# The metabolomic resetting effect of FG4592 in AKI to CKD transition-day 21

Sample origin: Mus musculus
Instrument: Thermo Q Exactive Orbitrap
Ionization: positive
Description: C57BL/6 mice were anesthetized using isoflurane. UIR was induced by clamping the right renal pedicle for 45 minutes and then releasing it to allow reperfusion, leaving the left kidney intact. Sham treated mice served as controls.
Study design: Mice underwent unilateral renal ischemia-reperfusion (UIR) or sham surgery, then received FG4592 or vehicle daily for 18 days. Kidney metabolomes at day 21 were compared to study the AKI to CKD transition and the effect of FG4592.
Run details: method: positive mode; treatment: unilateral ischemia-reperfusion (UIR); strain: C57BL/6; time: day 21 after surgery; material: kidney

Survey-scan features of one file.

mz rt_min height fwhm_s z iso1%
112.0 10.56 6.3e5 8 - -
120.1 10.56 5.7e5 15 - -
168.1 10.56 1.7e5 12 - -
136.1 10.59 8.7e5 29 - -
199.2 10.59 6.2e5 15 - -
107.1 10.59 4.9e5 6 1 14
152.0 10.59 2.9e5 6 - -
185.1 10.59 2.6e5 29 - -
181.0 10.59 2.2e5 21 - -
222.1 10.59 1.9e5 47 - -
988.6 10.59 1.6e5 9 - -
130.2 10.59 1.6e5 21 - -
132.1 10.61 2.6e6 8 1 8
112.0 10.61 5.8e5 9 - -
187.1 10.61 3.0e5 12 - -
176.1 10.64 1.1e6 6 - -
200.1 10.64 1.0e6 14 1 11
131.1 10.64 4.2e5 24 - -
160.1 10.64 2.5e5 197 - -
99.1 10.64 2.3e5 26 - -
142.1 10.64 1.8e5 94 - -
135.1 10.64 1.7e5 8 - -
393.2 10.66 2.5e6 6 1 24
102.1 10.66 2.1e6 26 1 6
114.1 10.66 1.7e6 53 - -
335.2 10.66 8.9e5 6 1 11
200.1 10.66 8.3e5 8 1 13
112.0 10.66 7.1e5 10 - -
317.2 10.66 4.5e5 8 - -
285.1 10.66 4.4e5 6 - -
206.1 10.66 3.2e5 33 - -
111.1 10.69 6.2e5 15 - -
132.1 10.69 3.8e5 11 - -
128.1 10.71 7.6e5 11 - -
151.1 10.71 5.0e5 18 - -
140.1 10.71 5.0e5 9 - -
117.1 10.71 2.1e5 9 - -
156.1 10.71 1.8e5 116 - -
101.1 10.74 7.1e5 24 - -
99.1 10.74 2.0e5 9 - -
132.1 10.76 2.2e6 4 1 9
137.0 10.76 2.1e6 24 1 4
193.1 10.76 7.7e5 4 - -
129.1 10.76 5.6e5 21 - -
256.3 10.76 4.6e5 20 - -
138.1 10.76 3.3e5 15 - -
100.1 10.76 1.7e5 52 - -
128.1 10.79 7.6e5 14 - -
224.1 10.79 7.0e5 68 - -
112.0 10.79 7.0e5 9 - -
119.1 10.79 2.6e5 61 - -
172.2 10.79 2.3e5 6 - -
153.0 10.79 1.9e5 263 - -
122.1 10.79 1.8e5 117 - -
200.2 10.79 1.8e5 11 - -
181.1 10.79 1.8e5 11 - -
174.1 10.81 2.9e5 11 - -
156.1 10.81 2.6e5 9 - -
185.1 10.81 2.2e5 15 - -
168.1 10.81 2.0e5 12 - -
200.0 10.84 8.6e5 6 - -
171.1 10.84 5.6e5 11 - -
151.1 10.84 5.1e5 29 - -
117.1 10.84 2.1e5 9 - -
134.1 10.84 1.8e5 29 - -
141.1 10.86 4.2e5 17 - -
121.0 10.86 3.6e5 5 - -
169.1 10.86 2.0e5 14 - -
136.1 10.89 8.3e5 6 - -
194.1 10.89 7.7e5 17 1 18
107.1 10.89 5.3e5 11 - -
172.1 10.89 2.5e5 8 - -
176.1 10.89 1.9e5 20 - -
147.1 10.89 1.5e5 15 - -
153.1 10.89 1.5e5 24 - -
128.1 10.92 7.0e5 8 - -
140.1 10.92 6.6e5 23 - -
111.1 10.92 6.2e5 18 1 10
219.2 10.92 5.8e5 6 1 12
132.1 10.92 3.8e5 6 - -
255.1 10.92 3.4e5 6 - -
156.1 10.92 3.2e5 26 - -
122.1 10.92 1.9e5 56 - -
160.1 10.92 1.8e5 211 - -
153.1 10.92 1.8e5 36 - -
168.1 10.92 1.6e5 9 - -
130.2 10.92 1.6e5 21 - -
212.2 10.94 5.7e5 6 - -
129.1 10.94 5.0e5 11 - -
110.5 10.94 3.6e5 9 - -
230.2 10.94 3.4e5 12 - -
99.1 10.94 2.0e5 11 - -
524.4 10.94 1.9e5 21 - -
112.0 10.97 8.6e5 15 - -
315.1 10.97 8.4e5 5 1 19
114.1 10.97 5.3e5 78 - -
152.1 10.97 2.6e5 27 - -
125.1 10.97 2.1e5 21 - -
149.1 10.97 1.6e5 11 - -
132.1 10.99 2.5e6 8 - -
393.2 10.99 5.0e5 6 - -
158.1 10.99 4.6e5 32 - -
121.0 10.99 3.8e5 26 - -
128.1 10.99 3.4e5 18 - -
200.2 10.99 3.3e5 6 1 18
139.1 10.99 2.0e5 9 - -
214.0 10.99 2.0e5 226 - -
171.1 11.02 2.4e6 15 1 11
141.1 11.02 3.9e5 6 - -
117.1 11.02 2.2e5 8 - -
152.1 11.02 1.7e5 9 - -
164.1 11.02 1.6e5 44 - -
211.1 11.02 1.6e5 38 - -
136.1 11.04 9.6e5 15 - -
128.1 11.04 7.7e5 24 - -
151.1 11.04 5.0e5 11 - -
200.2 11.04 3.9e5 6 - -
206.1 11.04 3.3e5 23 - -
125.1 11.04 2.3e5 27 - -
168.1 11.04 2.0e5 38 - -
122.1 11.04 1.9e5 12 - -
183.1 11.04 1.5e5 20 - -
102.1 11.07 1.9e6 8 - -
104.1 11.07 8.9e5 8 - -
101.1 11.07 8.3e5 12 - -
194.1 11.07 7.8e5 20 - -
335.2 11.07 7.3e5 6 - -
222.2 11.07 2.1e5 15 - -
524.4 11.07 2.0e5 6 - -
136.1 11.09 8.5e5 11 - -
156.0 11.09 3.6e5 64 - -
317.2 11.09 3.3e5 11 - -
132.1 11.09 3.2e5 18 - -
178.1 11.09 3.0e5 7 - -
198.0 11.09 1.8e5 33 - -
123.1 11.12 9.7e5 14 - -
111.1 11.12 7.1e5 12 - -
187.1 11.12 3.3e5 12 - -
131.1 11.12 3.3e5 8 - -
257.3 11.12 1.7e5 14 - -
362.2 11.14 1.1e6 4 1 25
679.5 11.14 9.4e5 8 - -
112.0 11.14 9.2e5 12 - -
129.1 11.14 5.5e5 17 - -
160.1 11.14 4.7e5 8 - -
150.1 11.14 3.6e5 85 - -
313.2 11.14 3.3e5 5 - -
237.2 11.14 3.1e5 50 - -
701.4 11.14 2.9e5 6 - -
178.1 11.14 2.8e5 8 - -
325.2 11.14 1.9e5 5 - -
216.2 11.17 6.4e5 6 - -
146.1 11.17 3.2e5 24 - -
119.1 11.17 2.7e5 29 - -
198.2 11.17 2.1e5 9 - -
188.1 11.17 1.8e5 12 - -
141.1 11.17 1.5e5 23 - -
199.2 11.19 7.5e5 44 - -
158.1 11.19 4.3e5 27 - -
200.0 11.19 3.4e5 31 - -
174.1 11.19 3.2e5 15 - -
117.1 11.19 2.0e5 17 - -
295.2 11.22 2.4e6 6 - -
171.1 11.22 2.3e6 14 - -
331.2 11.22 1.6e6 6 1 27
100.1 11.22 2.6e5 44 - -
219.2 11.22 2.5e5 8 - -
316.3 11.22 1.8e5 21 - -
217.2 11.22 1.8e5 172 - -
111.0 11.24 2.6e6 8 - -
101.1 11.24 9.4e5 12 - -
193.1 11.24 2.8e5 8 - -
185.1 11.24 2.5e5 59 - -
134.1 11.24 2.1e5 14 - -
188.1 11.24 1.7e5 83 - -
173.1 11.24 1.5e5 18 - -
132.1 11.27 2.6e6 21 - -
202.2 11.27 2.3e6 6 - -
342.2 11.27 1.6e6 6 1 21
113.0 11.27 1.4e6 38 - -
144.1 11.27 1.1e6 87 - -
277.2 11.27 1.1e6 6 - -
166.1 11.27 1.0e6 27 - -
290.3 11.27 9.5e5 6 - -
457.3 11.27 5.6e5 8 - -
135.1 11.27 3.9e5 12 - -
206.1 11.27 3.3e5 6 - -
149.1 11.27 2.0e5 11 - -
153.1 11.27 1.9e5 35 - -
137.0 11.30 1.8e6 6 - -
144.1 11.30 7.7e5 8 - -
136.0 11.30 7.5e5 222 - -
111.1 11.30 6.7e5 8 - -
312.3 11.32 2.2e6 5 - -
116.1 11.32 1.7e6 177 - -
159.1 11.32 6.4e5 8 - -
171.1 11.32 5.8e5 9 - -
151.1 11.32 4.3e5 6 - -
193.1 11.32 3.4e5 8 - -
174.1 11.32 3.4e5 9 - -
228.2 11.32 3.0e5 18 - -
237.2 11.32 2.4e5 9 - -
756.5 11.32 1.6e5 40 - -
416.2 11.35 2.1e6 6 - -
159.1 11.35 4.2e5 6 - -
169.1 11.35 3.0e5 29 - -
181.1 11.35 2.0e5 24 - -
211.1 11.35 1.6e5 17 - -
128.1 11.37 6.6e5 8 - -
151.1 11.37 4.8e5 9 - -
129.1 11.37 4.5e5 14 - -
206.1 11.37 3.0e5 17 - -
178.1 11.37 2.6e5 11 - -
130.1 11.40 5.8e5 14 - -
158.1 11.40 4.0e5 33 - -
297.3 11.40 1.7e5 14 - -
132.1 11.42 2.1e6 6 1 10
265.2 11.42 1.8e6 5 - -
101.1 11.42 9.3e5 18 - -
166.1 11.42 9.1e5 6 - -
126.1 11.42 5.5e5 11 - -
119.1 11.42 4.0e5 38 - -
137.1 11.42 1.8e5 36 - -
378.3 11.45 1.4e6 5 - -
295.2 11.45 3.7e5 5 - -
191.1 11.45 3.4e5 61 - -
257.3 11.45 2.7e5 21 - -
313.2 11.45 2.7e5 5 - -
147.1 11.45 1.7e5 8 - -
315.1 11.47 2.5e6 5 1 20
140.1 11.47 6.7e5 17 - -
194.1 11.47 6.6e5 12 - -
156.1 11.47 3.4e5 14 - -
187.1 11.47 3.3e5 11 - -
198.0 11.47 2.2e5 23 - -
112.0 11.50 1.3e6 9 - -
144.1 11.50 9.6e5 8 - -
155.1 11.50 8.6e5 8 - -
244.2 11.50 7.2e5 6 - -
174.1 11.50 3.1e5 17 - -
353.2 11.50 2.4e5 11 - -
179.1 11.50 2.2e5 6 - -
169.1 11.50 2.0e5 29 - -
171.1 11.52 2.3e6 6 1 10
114.1 11.52 1.5e6 20 - -
123.1 11.52 1.0e6 5 - -
151.1 11.52 5.7e5 17 - -
129.1 11.52 5.3e5 11 - -
111.0 11.52 5.3e5 5 - -
201.1 11.52 1.6e5 17 - -
205.1 11.55 2.3e6 64 - -
102.1 11.55 2.0e6 9 - -
301.1 11.55 7.4e5 35 - -
199.2 11.55 6.7e5 23 - -
114.1 11.55 5.1e5 42 - -
466.2 11.55 3.4e5 8 - -
304.3 11.55 2.8e5 5 - -
237.2 11.55 2.7e5 17 - -
132.1 11.57 2.6e6 15 1 6
171.1 11.57 2.3e6 5 - -
128.1 11.57 7.4e5 17 - -
194.1 11.57 6.9e5 21 - -
110.5 11.57 3.2e5 14 - -
156.0 11.57 3.0e5 23 - -
98.1 11.57 2.8e5 70 - -
100.1 11.57 1.8e5 6 - -
356.2 11.60 2.3e6 9 - -
136.1 11.60 8.9e5 18 - -
158.1 11.60 4.3e5 24 - -
146.1 11.60 4.2e5 47 - -
198.0 11.60 2.7e5 9 - -
366.2 11.60 2.4e5 12 - -
271.1 11.60 1.7e5 27 - -
112.0 11.65 1.5e6 6 1 7
123.1 11.65 1.0e6 20 1 11
129.1 11.65 5.6e5 9 - -
193.1 11.65 3.4e5 17 - -
274.2 11.65 2.6e5 5 - -
116.1 11.68 1.9e6 33 - -
131.1 11.68 4.9e5 67 - -
129.1 11.68 2.6e5 23 - -
162.1 11.68 1.7e5 70 - -
101.1 11.70 9.9e5 17 - -
141.1 11.70 4.8e5 7 - -
128.1 11.70 3.9e5 32 - -
297.3 11.70 3.4e5 20 - -
206.1 11.70 2.9e5 12 - -
169.1 11.70 2.4e5 6 - -
144.1 11.72 2.5e6 7 1 9
171.1 11.72 2.1e6 10 - -
227.2 11.72 2.0e6 9 1 11
198.2 11.72 1.1e6 6 - -
140.1 11.72 9.3e5 30 - -
180.2 11.72 6.7e5 4 - -
199.2 11.72 6.6e5 38 1 15
151.1 11.72 5.0e5 6 1 14
132.1 11.72 4.6e5 10 - -
289.2 11.72 4.2e5 7 - -
322.2 11.72 2.4e5 4 - -
282.2 11.72 2.4e5 7 - -
99.1 11.72 1.9e5 12 - -
181.0 11.75 7.1e5 6 - -
237.2 11.75 2.5e5 12 - -
171.1 11.77 2.3e6 10 - -
114.1 11.77 1.4e6 21 1 9
166.1 11.77 1.1e6 47 1 12
136.1 11.77 9.4e5 9 - -
156.1 11.77 5.5e5 10 - -
126.1 11.77 5.4e5 66 1 16
141.1 11.77 4.7e5 6 - -
156.0 11.77 3.4e5 38 - -
169.1 11.77 2.0e5 36 - -
497.3 11.80 7.0e5 58 - -
360.3 11.80 4.7e5 5 - -
466.2 11.80 3.0e5 6 - -
324.2 11.80 2.2e5 32 - -
133.1 11.80 2.0e5 18 - -
219.2 11.80 1.9e5 27 - -
100.1 11.80 1.8e5 14 - -
128.1 11.83 7.8e5 21 - -
257.3 11.83 6.7e5 18 - -
229.1 11.83 6.5e5 5 - -
224.1 11.83 6.4e5 18 1 13
380.3 11.83 3.5e5 6 - -
98.1 11.83 2.8e5 10 - -
482.4 11.83 1.8e5 44 - -
268.2 11.85 2.2e6 6 - -
260.3 11.85 1.6e6 5 - -
184.1 11.85 1.0e6 6 - -
208.1 11.85 7.2e5 8 - -
129.1 11.85 5.2e5 26 - -
198.0 11.85 4.2e5 8 - -
267.2 11.85 3.3e5 8 - -
518.3 11.85 3.1e5 52 1 25
168.1 11.85 1.8e5 27 - -
103.1 11.85 1.6e5 14 - -
171.1 11.88 2.0e6 9 1 11
137.0 11.88 2.0e6 6 - -
113.0 11.88 1.5e6 30 - -
270.2 11.88 1.4e6 9 - -
111.1 11.88 7.1e5 11 - -
156.1 11.88 6.1e5 9 - -
285.3 11.88 3.2e5 29 - -
119.1 11.88 3.1e5 69 - -
216.2 11.88 2.1e5 9 - -
170.1 11.88 1.6e5 178 - -
208.1 11.88 1.6e5 33 - -
204.1 11.88 1.5e5 14 - -
98.1 11.90 2.4e5 11 - -
132.1 11.93 2.6e6 8 - -
112.0 11.93 2.3e6 6 - -
102.1 11.93 2.2e6 26 - -
137.0 11.93 2.0e6 12 - -
427.3 11.93 1.0e6 9 - -
181.0 11.93 9.8e5 6 1 14
104.1 11.93 8.1e5 104 - -
196.0 11.93 7.4e5 287 1 17
301.1 11.93 6.4e5 33 - -
141.1 11.93 4.8e5 8 - -
213.0 11.93 4.4e5 5 - -
195.1 11.93 2.6e5 11 - -
405.3 11.93 2.5e5 11 - -
110.1 11.93 2.1e5 68 - -
272.2 11.93 2.0e5 8 - -
284.3 11.95 1.7e6 32 - -
236.2 11.95 8.5e5 8 - -
194.1 11.95 5.7e5 15 - -
230.2 11.95 4.7e5 5 1 18
151.1 11.95 4.1e5 8 - -
206.1 11.95 3.5e5 35 - -
525.4 11.95 3.1e5 18 - -
139.1 11.95 2.5e5 9 - -
117.1 11.95 2.5e5 58 - -
160.1 11.95 2.3e5 29 - -
185.1 11.95 2.2e5 15 - -
387.3 11.95 1.7e5 15 - -
214.2 11.98 9.6e5 9 1 15
111.1 11.98 5.0e5 11 - -
274.3 11.98 3.8e5 11 - -
264.2 11.98 3.3e5 6 - -
186.1 11.98 2.1e5 12 - -
139.1 11.98 1.8e5 11 - -
171.1 12.00 2.2e6 32 - -
101.1 12.00 1.2e6 15 - -
136.1 12.00 9.9e5 18 - -
90.1 12.00 9.5e5 398 - -
299.1 12.00 7.4e5 5 - -
128.1 12.00 7.4e5 27 - -
120.1 12.00 6.1e5 12 - -
151.1 12.00 5.5e5 29 - -
90.5 12.00 4.8e5 29 - -
195.1 12.00 4.3e5 6 - -
110.5 12.00 3.9e5 14 - -
164.0 12.00 3.2e5 8 - -
129.1 12.00 2.6e5 36 - -
98.1 12.00 2.6e5 20 - -
139.0 12.00 2.6e5 9 - -
122.1 12.00 2.3e5 23 - -
439.3 12.00 2.3e5 60 - -
318.3 12.00 1.8e5 12 - -
